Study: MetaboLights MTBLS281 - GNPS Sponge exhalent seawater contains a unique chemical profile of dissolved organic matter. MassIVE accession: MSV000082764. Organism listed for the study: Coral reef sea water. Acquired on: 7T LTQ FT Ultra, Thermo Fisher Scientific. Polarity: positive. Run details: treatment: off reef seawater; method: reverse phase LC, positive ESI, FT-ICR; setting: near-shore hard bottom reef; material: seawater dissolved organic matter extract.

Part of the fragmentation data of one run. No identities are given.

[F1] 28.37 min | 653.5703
TOP [60-100%] at m/z 383.1853 635.2780.
HIGH [25-60%] at m/z 401.3100 430.0438 473.3904 525.2204 526.1950 593.4333 594.7097 609.2991 636.2339.
MID [5-25%] at m/z 219.1624 369.2007 389.2057 429.1939 502.4385 568.1628 578.4330 581.2183 595.4240 611.1420 617.1368.

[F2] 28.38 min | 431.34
TOP [60-100%] at m/z 413.2103.
HIGH [25-60%] at m/z 431.3429.
MID [5-25%] at m/z 371.1697 372.9962 385.1268 386.1649 387.1591 399.2055 404.2569 414.0697.
LOW [0-5%] at m/z 228.1566 259.2886 347.2129 360.2902 369.3185 372.1616 374.3795 388.1451 389.2965 390.1863 403.2606 414.7454.

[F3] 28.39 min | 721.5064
TOP [60-100%] at m/z 703.3978.
HIGH [25-60%] at m/z 387.2462 601.4308 661.3917.
MID [5-25%] at m/z 367.0768 386.1434 423.1715 426.9577 429.1475 459.3057 467.2675 475.3889 519.4497 558.3026 572.4025 585.1804 597.2137 625.3458 636.3721 677.3633 680.1335 685.2722.

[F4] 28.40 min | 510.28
TOP [60-100%] at m/z 492.2747.
HIGH [25-60%] at m/z 466.2789 467.2908 493.0681.
MID [5-25%] at m/z 289.2064 325.2566 364.2514 383.1362 423.0463 437.9963 450.3155 451.2052 455.4456 464.3269 465.2314 468.2938 474.4152 481.1068 482.2314 483.2421 491.1138 494.2151.

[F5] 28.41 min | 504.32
TOP [60-100%] at m/z 486.1121 487.3265.
HIGH [25-60%] at m/z 417.2733 460.1235 461.2735 476.1579.
MID [5-25%] at m/z 346.2898 349.3482 358.0115 375.1815 401.2797 416.1410 436.1490 443.3038 444.1875 459.2467 462.2601 472.3065 474.3515 474.9594 485.1376 488.1493.

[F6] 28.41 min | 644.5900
TOP [60-100%] at m/z 601.1456 626.2411 627.2272.
HIGH [25-60%] at m/z 357.3579 429.4697 446.9765 498.2614 563.4554 576.3260 600.2298 608.3134 616.6149.
MID [5-25%] at m/z 314.2138 342.1609 459.3677 517.3448 559.4735 565.1755 582.5299 586.8659 606.1036 609.3102.

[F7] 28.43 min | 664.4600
TOP [60-100%] at m/z 608.2382.
HIGH [25-60%] at m/z 552.2549 607.3307.
MID [5-25%] at m/z 551.3224.
LOW [0-5%] at m/z 496.1976 646.3134.

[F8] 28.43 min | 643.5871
TOP [60-100%] at m/z 625.2850 626.3102.
HIGH [25-60%] at m/z 515.2611 608.3629 615.5148.
MID [5-25%] at m/z 339.3599 367.1897 384.1913 385.1718 451.5524 467.0573 471.3565 507.3600 562.9115 575.1799 581.3666 584.1762 585.2189 589.4675 597.2338 599.0513 607.1890.

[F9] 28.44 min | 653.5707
TOP [60-100%] at m/z 383.3147 636.3401.
HIGH [25-60%] at m/z 474.4303 607.9976 637.2368.
MID [5-25%] at m/z 218.8907 316.1122 339.1004 359.2534 384.3812 401.1736 429.3879 430.3308 431.7185 527.3894 579.4389 596.0099 597.2709 610.1050 622.3940 627.2425 638.1289.

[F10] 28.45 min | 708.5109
TOP [60-100%] at m/z 663.3184.
MID [5-25%] at m/z 607.2282.
LOW [0-5%] at m/z 690.5557.

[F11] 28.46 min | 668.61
TOP [60-100%] at m/z 625.3218 651.2364.
HIGH [25-60%] at m/z 361.2181 464.3321 541.3710 609.3215 622.4071 623.2217 624.2276 638.6457 641.3237 650.4758 652.1605.
MID [5-25%] at m/z 333.2411 357.1518 497.2675 523.4122 532.9686 583.1305 600.2231 632.1078 640.0187.

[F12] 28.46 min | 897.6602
TOP [60-100%] at m/z 769.0690 777.2953 861.1303 879.5724.
HIGH [25-60%] at m/z 405.1442 433.1445 509.2226 531.2120 566.4616 655.3010 682.1519 719.1552 724.7497 761.3723 780.8253 786.1880 793.5034 830.9265 839.5126.
MID [5-25%] at m/z 545.1508 803.0341 835.6630.

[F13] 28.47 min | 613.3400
TOP [60-100%] at m/z 595.2363.
HIGH [25-60%] at m/z 569.2451 596.3058.
MID [5-25%] at m/z 296.9749 315.2813 331.2330 411.2300 473.3282 482.9317 485.0426 513.2907 537.8480 553.2029 554.1863 567.3588 568.3302 570.0712 570.9532 577.1891 584.3399 585.3204 594.4018.

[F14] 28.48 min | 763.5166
TOP [60-100%] at m/z 635.4048 745.2787.
HIGH [25-60%] at m/z 411.3521 662.1677 663.3433 664.2946 717.1417 719.2098.
MID [5-25%] at m/z 268.2857 283.2703 429.2829 475.1442 544.4996 559.2230 561.2151 599.2662 637.8516 717.9099 721.5930 735.3024 744.5811 746.4532.

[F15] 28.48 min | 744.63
TOP [60-100%] at m/z 726.2864 727.1008.
HIGH [25-60%] at m/z 744.6397.
MID [5-25%] at m/z 316.7636 406.3708 411.1616 490.0168 490.5235 535.3211 579.6115 603.6034 609.2636 617.2802 620.4260 655.4258 670.4620 686.4611 690.1599 698.3391 700.7429 701.4680 708.3750.

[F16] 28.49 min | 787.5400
TOP [60-100%] at m/z 664.2808.
HIGH [25-60%] at m/z 769.3257.
MID [5-25%] at m/z 355.2294 382.3577 443.1325 474.7777 528.4612 573.1617 607.4087 608.2541 663.1870 703.6133 751.1581.
LOW [0-5%] at m/z 279.2835 338.8217 417.2389 427.9325 453.3875 512.1791 669.1294 681.5445 744.0328.

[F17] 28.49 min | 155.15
TOP [60-100%] at m/z 72.9193.
MID [5-25%] at m/z 112.9465 136.9021.
LOW [0-5%] at m/z 110.0894 127.0671 137.9514 145.9887.

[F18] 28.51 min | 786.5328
TOP [60-100%] at m/z 663.3170.
HIGH [25-60%] at m/z 786.5264.
MID [5-25%] at m/z 607.0894 684.4518 744.0683 767.6636.
LOW [0-5%] at m/z 331.9951 337.3271 367.2052 376.1404 403.4469 452.1846 463.4563 487.3714 489.2494 496.2584 660.6871 676.1877 742.5272 744.6950 758.3840 768.4246.

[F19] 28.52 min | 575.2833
TOP [60-100%] at m/z 455.3029.
MID [5-25%] at m/z 456.2719 495.3543 557.2661.
LOW [0-5%] at m/z 471.3992 496.3541 530.2483 531.2548 556.2905.

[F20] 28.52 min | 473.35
TOP [60-100%] at m/z 413.2407 431.2514.
HIGH [25-60%] at m/z 455.1263.
MID [5-25%] at m/z 388.1448 401.1479 415.1858 428.2739 429.0576 429.9448 445.2319 446.0274 454.2143 456.0881.
LOW [0-5%] at m/z 287.1224 299.2158 389.1158 408.2209 412.2421 414.2639 427.2529 430.4857 436.7555.

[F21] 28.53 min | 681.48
TOP [60-100%] at m/z 637.2112 663.3173 664.1967.
HIGH [25-60%] at m/z 521.3002 609.6314 622.9781 635.1339 644.6846 653.1304 662.3599.
MID [5-25%] at m/z 269.2310 369.1590 382.8993 463.1316 505.3977 519.3362 536.8904 556.0923 613.3911 623.7484 636.4514 652.0712.

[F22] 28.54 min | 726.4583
TOP [60-100%] at m/z 431.1885 726.4554.
MID [5-25%] at m/z 396.3384 432.0628 445.1996 449.0935 473.2078 666.2276 683.2169 684.2307.
LOW [0-5%] at m/z 288.7544 372.1414 472.2599 538.2966 546.0792 552.2788 610.0082 658.0175 677.2234 680.3350 698.4810 708.6117.

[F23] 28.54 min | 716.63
TOP [60-100%] at m/z 657.2558 672.3758 698.2312 699.2842.
HIGH [25-60%] at m/z 515.3206 522.2861 575.4290 596.3826 634.8633 658.3797.
MID [5-25%] at m/z 319.3149 384.2091 403.8011 437.3870 442.3613 530.2019 597.7333 624.1724 653.4816 654.2635 655.5585 676.3988.

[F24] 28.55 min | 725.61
TOP [60-100%] at m/z 431.1027.
HIGH [25-60%] at m/z 707.1765.
MID [5-25%] at m/z 445.4021 451.1854 473.3779 530.9950 579.3077 657.3996 664.4177 681.6492 683.2119 708.2228.
LOW [0-5%] at m/z 247.1094 280.2440 331.1545 366.3885 423.1687 429.2719 433.3520 472.3758 479.1957 689.3203.

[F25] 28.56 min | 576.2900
TOP [60-100%] at m/z 455.3856.
HIGH [25-60%] at m/z 456.3528 495.3325.
MID [5-25%] at m/z 496.3715.
LOW [0-5%] at m/z 457.3748 471.4370 557.2931 558.3079.

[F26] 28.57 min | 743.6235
TOP [60-100%] at m/z 725.0577 725.5858.
HIGH [25-60%] at m/z 569.2289 571.3796 685.3981 696.7349 697.2441 700.3295 726.1245.
MID [5-25%] at m/z 327.2317 369.4228 376.3797 387.2143 394.0848 409.2451 467.2202 615.3322 657.5385 699.2493 707.1945 708.2385 727.5589.

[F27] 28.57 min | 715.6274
TOP [60-100%] at m/z 657.4517 697.3016.
HIGH [25-60%] at m/z 579.1111 587.1831 588.1313 613.3155 627.3760 671.1343 698.2515.
MID [5-25%] at m/z 370.2597 374.3102 478.3270 548.5708 553.3687 555.1661 588.7136 595.3531 596.4181 653.3268 666.1938 669.5412 688.2007.

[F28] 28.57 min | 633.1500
TOP [60-100%] at m/z 575.1525 614.3708 615.2181.
HIGH [25-60%] at m/z 429.2125 587.1810 588.3492 589.2496 597.2656 600.6546 604.4331.
MID [5-25%] at m/z 226.1521 278.2818 309.2299 341.1507 381.1495 435.3283 505.2927 513.4041 543.1755 565.0856 571.0201 590.1177.

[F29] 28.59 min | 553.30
TOP [60-100%] at m/z 535.1849.
HIGH [25-60%] at m/z 496.3325 507.3461 509.2829 525.4061 534.2501 536.3369.
MID [5-25%] at m/z 377.1125 425.0927 437.3468 481.1216 493.1304 495.2201 497.3239 506.5927 508.3274 510.7953 514.9411 517.2798 518.2377 524.3626 526.4200.

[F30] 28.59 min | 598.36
TOP [60-100%] at m/z 473.4301.
HIGH [25-60%] at m/z 580.5078 581.3014.
MID [5-25%] at m/z 415.4303 426.2166 429.4377 470.4718 471.0766 522.4062 536.2152 539.2803 545.3488 551.4067 552.1497 553.1735 554.2943 555.3946 569.2703 570.2045 579.4842 579.9951 583.4296.

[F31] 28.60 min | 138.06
TOP [60-100%] at m/z 96.9401.
HIGH [25-60%] at m/z 95.9888 109.9758.
MID [5-25%] at m/z 94.9616 111.0395 116.9828 120.0893 121.0330.
LOW [0-5%] at m/z 93.0908 108.0585 124.0119.

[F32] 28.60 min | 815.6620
TOP [60-100%] at m/z 758.3881 774.5248 798.3071.
HIGH [25-60%] at m/z 473.3139 482.3347 800.2041.
MID [5-25%] at m/z 324.3827 384.9224 393.3748 430.4369 437.1895 461.1633 467.3906 505.3360 529.4826 564.0834 629.0844 644.3784 665.2398 757.2960 776.4282 799.1238.

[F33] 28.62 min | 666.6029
TOP [60-100%] at m/z 610.2672 648.2512.
HIGH [25-60%] at m/z 554.2802 609.2321 649.1830.
MID [5-25%] at m/z 332.1577 391.4074 398.3106 499.4185 521.3673 526.3982 531.2065 538.4585 539.3006 553.3949 565.3281 581.3044 597.9246 602.4583 607.3795 608.5012 623.3555.

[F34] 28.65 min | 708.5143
TOP [60-100%] at m/z 664.3533.
MID [5-25%] at m/z 608.3145 663.3120 691.3563.
LOW [0-5%] at m/z 513.2219 581.2606 607.3720 621.4976 641.0862 651.4285 681.2766 692.1821.

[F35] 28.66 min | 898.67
TOP [60-100%] at m/z 532.2856 536.2264 548.5502 554.3174 563.1158 639.4529 648.4816 753.3510 853.7563 862.4073 879.7487 880.6603.
HIGH [25-60%] at m/z 341.3145 384.1539 387.3183 438.0725 491.8918 533.3779 600.4047 601.5458 682.3119 870.7378.

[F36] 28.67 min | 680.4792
TOP [60-100%] at m/z 473.4049 663.3629.
HIGH [25-60%] at m/z 604.3921 636.3109 661.8817.
MID [5-25%] at m/z 253.2865 495.2086 504.2570 521.0772 563.4314 591.4617 616.5969 619.6861 621.8777 634.0613 635.0472 635.5621 637.3839 642.1555 653.0818 662.4393 670.9119.

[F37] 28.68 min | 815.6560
TOP [60-100%] at m/z 757.4875.
HIGH [25-60%] at m/z 687.1892 773.3701 797.2284.
MID [5-25%] at m/z 301.0548 445.3160 453.2823 457.3619 491.4400 509.2815 557.4301 571.2335 599.2891 606.5579 625.1865 676.4423 679.6556 697.3710 725.4833 755.3514 759.2986 769.1285.

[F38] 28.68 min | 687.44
TOP [60-100%] at m/z 669.3248.
HIGH [25-60%] at m/z 643.4040 644.2161 668.4435.
MID [5-25%] at m/z 441.1361 477.2042 481.1628 531.3508 559.4295 560.2387 561.1489 587.4548 597.2467 606.4104 613.2817 614.5648 619.2421 626.4265 627.3945 629.3167 659.4650 670.1465.

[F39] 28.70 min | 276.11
TOP [60-100%] at m/z 258.1446.
HIGH [25-60%] at m/z 230.0798.
MID [5-25%] at m/z 177.0270 188.0848 190.1022 202.1566 203.0137 204.1795 215.1763 215.9560 217.0602 218.0909 231.1517 232.0315 233.1671 234.1631 245.1537 245.9984 247.2099 248.2082 257.2331 259.0791.

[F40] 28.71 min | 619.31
TOP [60-100%] at m/z 499.4102.
MID [5-25%] at m/z 500.4286 539.3801 601.2420.
LOW [0-5%] at m/z 515.4091 531.3093 575.3523 600.3632 602.3160.

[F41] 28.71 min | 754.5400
TOP [60-100%] at m/z 695.3694.
MID [5-25%] at m/z 571.4284 608.4971.
LOW [0-5%] at m/z 323.2010 363.3865 404.9413 439.3737 498.4571 531.2360 549.4368 625.6500 626.5421 627.1665 686.5194 692.3979 708.4355 710.3135 736.4330.

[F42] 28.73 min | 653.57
TOP [60-100%] at m/z 473.4094.
LOW [0-5%] at m/z 383.2794 525.3857 552.7988 573.4811 608.4118 609.4618 625.2797 635.2045 636.0667.

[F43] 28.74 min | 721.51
TOP [60-100%] at m/z 703.5925.
HIGH [25-60%] at m/z 329.1563 601.5610 677.5775.
MID [5-25%] at m/z 417.4052 453.2664 479.4212 490.2747 533.3591 547.3948 553.1561 593.3849 653.6954 661.2448 663.7791 675.3962 676.2665 679.3369 685.4683 689.5446 704.5212 712.3310.

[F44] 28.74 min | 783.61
TOP [60-100%] at m/z 765.4965.
HIGH [25-60%] at m/z 413.2594 653.4784 737.0719 739.0576.
MID [5-25%] at m/z 305.0994 387.4365 429.2103 462.4120 465.2482 600.3183 614.7999 655.3265 663.3383 680.4085 701.4236 703.3063 713.5463 723.1548 726.1351 737.8210 764.8518.

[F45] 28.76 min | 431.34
TOP [60-100%] at m/z 413.1739.
MID [5-25%] at m/z 372.1829 373.1632 386.1991 387.1583 388.2353 389.1396 395.2177 403.1797 414.0536.
LOW [0-5%] at m/z 262.1725 300.2617 303.3162 357.2652 359.2558 370.1083 371.2140 375.4215 385.1437 390.0315 396.0005 404.3477.

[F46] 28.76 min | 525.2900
TOP [60-100%] at m/z 507.2592.
HIGH [25-60%] at m/z 481.4069 508.2106.
MID [5-25%] at m/z 243.1695 329.1879 389.1442 394.2208 420.2799 437.3232 438.9282 456.9130 463.1014 466.2890 467.1579 479.3199 480.3329 482.2525 489.2646 495.3998 497.3600 506.2739 516.0389.

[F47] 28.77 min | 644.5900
TOP [60-100%] at m/z 600.2726 626.4177.
HIGH [25-60%] at m/z 516.0989 517.2129 576.0876 597.7574 599.3736 625.6401 627.1736.
MID [5-25%] at m/z 457.2094 472.1326 498.2373 511.0089 519.5089 576.7598 582.5224 587.2358 601.3008 608.3687 609.1540 616.2251 617.0694.

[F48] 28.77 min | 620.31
TOP [60-100%] at m/z 499.3932 500.4246.
MID [5-25%] at m/z 501.3826 539.3500 540.2688 602.1517 603.2138.
LOW [0-5%] at m/z 456.3524 515.4926 541.4632 578.4437 601.4329.

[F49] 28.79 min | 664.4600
TOP [60-100%] at m/z 608.2997.
HIGH [25-60%] at m/z 552.1963 607.3642.
MID [5-25%] at m/z 551.2348.
LOW [0-5%] at m/z 495.2002 496.3552 606.8232 621.4879 646.2746.

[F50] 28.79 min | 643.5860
TOP [60-100%] at m/z 625.3159.
HIGH [25-60%] at m/z 515.3339 575.5032 626.3680.
MID [5-25%] at m/z 281.0558 385.2521 394.8362 423.5132 490.0845 498.1840 506.9983 518.3822 563.3351 572.2740 574.8612 580.3113 581.1750 585.1907 599.3378 599.8957 602.1429 634.5649.

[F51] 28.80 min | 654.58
TOP [60-100%] at m/z 474.4761 636.3741 637.2701.
HIGH [25-60%] at m/z 383.2406 384.2498 611.3180 653.0444.
MID [5-25%] at m/z 201.0550 299.1092 334.2653 372.9152 389.2320 396.3019 401.3068 473.1226 570.3242 583.1981 595.7056 597.4085 609.5654 610.5484 626.1361.

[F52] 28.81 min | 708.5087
TOP [60-100%] at m/z 663.2651.
MID [5-25%] at m/z 607.2259 708.5106.
LOW [0-5%] at m/z 690.2062.

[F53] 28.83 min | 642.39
TOP [60-100%] at m/z 517.4409 624.3332.
HIGH [25-60%] at m/z 455.4958 598.3984 606.0242 623.4271 625.1705.
MID [5-25%] at m/z 295.1457 349.1212 399.9011 418.2256 482.2613 514.2314 516.8557 529.1505 582.3131 596.8734 599.1000 599.6046 606.8783 614.1056 615.0016.

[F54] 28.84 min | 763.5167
TOP [60-100%] at m/z 635.5287 719.5097 745.0690.
HIGH [25-60%] at m/z 353.2352 371.0348 394.4106 429.0986 455.4933 473.0560 507.2914 595.4460 603.1816 662.2347 664.1792 695.2347 699.4084 703.4987 715.4866 717.7004 727.1848 731.2076 745.7576.

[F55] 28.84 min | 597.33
TOP [60-100%] at m/z 579.2163.
HIGH [25-60%] at m/z 424.3300 509.2347 551.4598 553.4127 554.3224 569.3621 580.4854.
MID [5-25%] at m/z 375.1196 389.2013 437.2623 443.2721 478.8417 512.2556 517.4319 537.2796 539.2064 561.3010 566.2704 570.3232 578.3341 579.8778.

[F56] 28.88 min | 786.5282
TOP [60-100%] at m/z 663.2861.
MID [5-25%] at m/z 545.4537 607.1913 684.4894 718.5488 744.4395 767.5455 768.6837.
LOW [0-5%] at m/z 362.2829 386.1364 414.2283 430.0105 456.1915 479.0117 525.2979 530.3898 658.0401 664.1208 679.3832 696.4481 728.4118 768.1473.

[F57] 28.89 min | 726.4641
TOP [60-100%] at m/z 431.1032.
HIGH [25-60%] at m/z 517.4617.
MID [5-25%] at m/z 392.2721 414.3680 432.0511 448.3637 448.9423 449.5099 462.2450 489.6888 590.3279 682.4696 683.0690 707.8392 708.3752.
LOW [0-5%] at m/z 247.0745 381.0673 450.3941 474.2172 493.1633 666.2984 683.8420.

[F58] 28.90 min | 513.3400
TOP [60-100%] at m/z 495.1401.
HIGH [25-60%] at m/z 496.1083.
MID [5-25%] at m/z 222.1266 367.2242 425.1487 428.2802 429.2292 438.9976 441.2874 445.2492 451.3302 453.3315 467.2725 468.3237 469.1857 470.3708 471.2927 477.2865 477.9224 484.2437 485.0834 486.2624.

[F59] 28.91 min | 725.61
TOP [60-100%] at m/z 431.1683.
HIGH [25-60%] at m/z 683.3508 707.3164.
MID [5-25%] at m/z 289.1289 389.0500 445.3243 449.1404 472.0928 473.3672 489.3732 517.3683 537.2532 567.5648 597.4267 638.9909 651.2666 657.8730 665.4246 678.7873 679.4465 681.5482 708.2942.

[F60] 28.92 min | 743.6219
TOP [60-100%] at m/z 725.3499.
MID [5-25%] at m/z 295.3575 321.0069 359.3688 361.7461 395.2501 489.5385 538.9770 584.0020 591.5729 597.4864 615.4396 616.2529 675.8356 679.2534 698.7050 699.4731 700.3442 705.7370 707.2408 723.8036 726.1077.

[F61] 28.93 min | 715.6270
TOP [60-100%] at m/z 657.3581 697.2741.
HIGH [25-60%] at m/z 343.1828 387.1305 595.3295 596.4622 647.0851 655.2832 670.0837 679.1130.
MID [5-25%] at m/z 331.1066 359.1933 525.2953 601.4987 613.6410 631.3138 635.3439 641.1490 653.0669 654.5490 671.2482 698.0524.

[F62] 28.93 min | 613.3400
TOP [60-100%] at m/z 595.3296.
HIGH [25-60%] at m/z 545.0704 569.3130 570.2937 577.0793 596.4442.
MID [5-25%] at m/z 320.2328 425.1062 484.1273 485.3977 497.1353 501.3887 512.2442 523.2312 551.4152 552.2336 553.1290 554.3599 555.5061 559.3907 567.2200 594.3425.

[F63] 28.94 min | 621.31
TOP [60-100%] at m/z 499.3693 500.3826.
HIGH [25-60%] at m/z 501.4113.
MID [5-25%] at m/z 502.4480 539.2826 540.2878 541.3212 603.2717.
LOW [0-5%] at m/z 239.1227 309.0959 516.2952 533.4904 553.0974 576.6860 577.4622 602.5665 604.1759.
